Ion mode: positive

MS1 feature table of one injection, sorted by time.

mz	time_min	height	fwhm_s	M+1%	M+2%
149.137	5.34	2.6e1	3	-	-
948.821	5.34	1.1e1	3	-	-
195.139	5.35	4.2e1	3	-	-
416.275	5.35	3.7e1	4	-	-
993.293	5.35	2.5e1	4	-	-
371.211	5.35	1.9e1	2	-	-
156.972	5.35	1.1e1	8	-	-
815.225	5.37	2.4e1	4	-	-
836.258	5.39	1.7e1	3	-	-
158.003	5.39	1.4e1	5	-	-
520.246	5.40	4.3e1	8	-	-
835.275	5.40	3.8e1	4	-	-
100.509	5.40	1.0e1	9	-	-
801.255	5.40	2.2e1	7	-	-
867.278	5.40	1.7e1	5	-	-
114.972	5.40	1.1e1	4	-	-
890.829	5.41	3.2e1	6	-	-
355.121	5.41	1.2e1	3	-	-
741.212	5.42	2.6e1	6	-	-
759.188	5.43	6.5e0	4	-	-
802.265	5.44	1.7e1	4	-	-
110.022	5.44	1.3e1	5	-	-
611.178	5.45	1.2e1	4	-	-
392.261	5.46	1.9e1	4	-	-
169.983	5.46	1.5e1	6	-	-
128.955	5.47	4.2e1	23	-	-
112.018	5.47	2.1e1	16	-	-
890.582	5.48	3.5e1	6	-	-
509.142	5.49	1.9e1	4	-	-
655.187	5.50	2.3e1	4	-	-
773.247	5.50	1.9e1	4	-	-
771.230	5.51	4.9e1	8	-	-
756.198	5.51	1.1e1	5	-	-
609.286	5.53	2.5e1	4	-	-
447.225	5.53	2.4e1	4	-	-
115.967	5.53	1.6e1	5	-	-
463.205	5.55	1.3e1	3	-	-
890.348	5.56	3.5e1	4	-	-
835.257	5.56	3.1e1	5	-	-
595.308	5.56	4.3e1	4	-	-
